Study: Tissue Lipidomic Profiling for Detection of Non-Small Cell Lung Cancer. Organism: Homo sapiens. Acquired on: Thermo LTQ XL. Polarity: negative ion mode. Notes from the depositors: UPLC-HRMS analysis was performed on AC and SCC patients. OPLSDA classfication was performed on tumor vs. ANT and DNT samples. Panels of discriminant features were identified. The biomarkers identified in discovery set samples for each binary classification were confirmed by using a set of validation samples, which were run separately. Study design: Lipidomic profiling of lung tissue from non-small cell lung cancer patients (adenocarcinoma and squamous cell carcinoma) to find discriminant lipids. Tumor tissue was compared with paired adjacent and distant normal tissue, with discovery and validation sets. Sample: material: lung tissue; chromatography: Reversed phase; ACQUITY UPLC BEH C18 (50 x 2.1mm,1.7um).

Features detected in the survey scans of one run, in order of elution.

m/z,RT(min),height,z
125.8986,0.30,5.5e4,-
134.8931,0.30,3.9e4,-
212.9097,0.30,2.7e4,-
144.9219,0.34,3.2e4,-
136.0137,0.37,9.0e4,-
116.9269,0.37,5.6e4,-
116.9193,0.37,3.1e4,-
293.1752,0.41,3.7e5,-
308.0983,0.44,2.5e5,-
226.9774,0.48,5.4e5,-
283.9446,0.48,5.1e5,-
305.0122,0.48,5.1e5,-
303.0498,0.48,5.0e5,-
160.9141,0.48,4.9e5,-
390.8800,0.48,4.9e5,-
206.0005,0.48,4.9e5,-
317.9401,0.48,4.6e5,-
176.0084,0.48,4.6e5,-
231.0621,0.48,4.4e5,-
205.0164,0.48,4.4e5,-
335.0786,0.48,4.4e5,-
104.0337,0.48,4.3e5,-
170.9463,0.48,4.2e5,-
119.0334,0.48,3.8e5,-
110.9821,0.48,2.6e5,-
173.0080,0.48,2.2e5,-
191.0186,0.48,2.1e5,-
257.0749,0.51,5.3e5,-
314.8609,0.51,5.1e5,-
287.0014,0.51,5.0e5,-
186.0372,0.51,4.7e5,-
161.9926,0.51,4.7e5,-
308.9156,0.51,4.7e5,-
299.9185,0.51,4.7e5,-
218.1024,0.51,4.6e5,-
210.8413,0.51,4.5e5,-
458.8673,0.51,4.5e5,-
185.9929,0.51,4.5e5,-
286.9778,0.51,4.1e5,-
328.8376,0.51,4.0e5,-
